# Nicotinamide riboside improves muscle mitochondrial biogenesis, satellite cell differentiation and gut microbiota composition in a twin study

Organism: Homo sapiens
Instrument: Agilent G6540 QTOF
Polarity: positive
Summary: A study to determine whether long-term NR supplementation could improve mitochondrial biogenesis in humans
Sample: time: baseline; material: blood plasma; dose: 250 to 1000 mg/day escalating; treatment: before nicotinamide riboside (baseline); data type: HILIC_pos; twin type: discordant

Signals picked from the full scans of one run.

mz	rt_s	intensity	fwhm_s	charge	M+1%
707.486	604	3.7e2	12	-	-
284.333	604	6.0e2	6	-	-
86.097	604	4.3e2	3	-	-
340.350	604	4.2e2	10	-	-
153.101	604	4.2e2	7	-	-
89.060	604	3.7e2	16	-	-
64.927	605	5.3e2	7	-	-
196.126	605	5.3e2	15	-	-
150.127	605	4.0e2	16	-	-
59.048	605	6.4e2	13	-	-
229.199	605	5.0e2	19	-	-
115.074	605	4.1e2	14	-	-
273.257	605	3.7e2	5	-	-
150.112	606	6.0e2	19	-	-
114.091	606	4.4e2	6	-	-
413.266	607	5.1e2	14	-	-
259.191	607	4.4e2	4	-	-
422.325	607	3.9e2	6	-	-
298.223	607	7.1e2	23	-	-
141.103	607	4.6e2	6	-	-
270.316	607	4.1e2	4	-	-
166.122	608	5.6e2	6	-	-
302.303	608	5.1e2	11	-	-
372.188	608	4.8e2	21	-	-
227.201	608	4.6e2	13	-	-
512.412	608	4.4e2	8	-	-
242.218	608	4.2e2	4	-	-
123.055	608	6.4e2	11	-	-
282.906	608	5.8e2	3	-	-
240.178	608	4.2e2	7	-	-
212.148	609	7.3e2	12	-	-
296.214	609	6.5e2	18	-	-
123.084	610	6.7e2	13	-	-
185.129	610	5.3e2	6	-	-
464.808	610	5.2e2	14	-	-
196.155	610	5.2e2	4	-	-
128.082	610	5.1e2	5	-	-
352.308	610	4.5e2	5	-	-
219.045	610	5.8e2	5	-	-
226.160	610	4.8e2	5	-	-
131.162	610	4.8e2	12	-	-
239.085	610	3.9e2	6	-	-
188.919	610	3.6e2	9	-	-
126.989	611	4.4e2	5	-	-
131.961	611	4.2e2	12	-	-
104.958	611	3.8e2	10	-	-
924.012	611	3.7e2	18	-	-
265.163	611	5.5e2	15	-	-
141.067	611	5.2e2	9	-	-
313.242	611	4.9e2	11	-	-
401.873	611	4.4e2	13	-	-
419.314	611	3.6e2	4	-	-
279.161	612	7.8e2	6	-	-
171.148	612	6.4e2	11	-	-
548.495	612	5.3e2	13	-	-
197.128	612	5.0e2	5	-	-
385.349	612	3.8e2	5	-	-
360.848	612	3.8e2	6	-	-
350.328	613	6.9e2	4	-	-
236.152	613	6.9e2	13	-	-
226.184	613	5.4e2	5	-	-
408.368	613	5.3e2	13	-	-
572.448	613	4.8e2	13	-	-
256.263	613	4.8e2	13	-	-
302.303	613	4.8e2	7	-	-
369.384	613	5.6e2	12	-	-
359.902	613	5.5e2	23	-	-
135.067	613	4.5e2	5	-	-
300.203	614	5.6e2	18	-	-
234.149	614	3.8e2	13	-	-
111.055	615	4.7e2	24	-	-
195.185	615	4.6e2	10	-	-
142.123	615	3.7e2	7	-	-
438.376	615	6.6e2	21	-	-
243.286	615	4.9e2	16	-	-
122.056	615	4.5e2	8	-	-
325.201	615	3.7e2	9	-	-
428.336	615	3.6e2	16	-	-
323.931	616	6.8e2	16	-	-
334.846	616	5.6e2	9	-	-
227.199	616	5.1e2	5	-	-
344.225	616	5.0e2	7	-	-
452.396	616	4.6e2	10	-	-
112.039	616	4.2e2	9	-	-
156.112	616	4.2e2	4	-	-
59.060	616	4.1e2	5	-	-
218.139	616	3.7e2	9	-	-
422.330	616	3.7e2	8	-	-
183.113	616	6.1e2	20	-	-
225.130	616	5.9e2	15	-	-
169.096	616	5.8e2	16	-	-
114.065	616	5.5e2	35	-	-
118.123	616	5.1e2	4	-	-
185.124	616	4.9e2	4	-	-
340.351	617	5.3e2	11	-	-
374.360	617	4.9e2	13	-	-
548.290	617	4.6e2	10	-	-
419.059	617	4.1e2	7	-	-
419.315	617	3.6e2	10	-	-
256.266	618	4.3e2	7	-	-
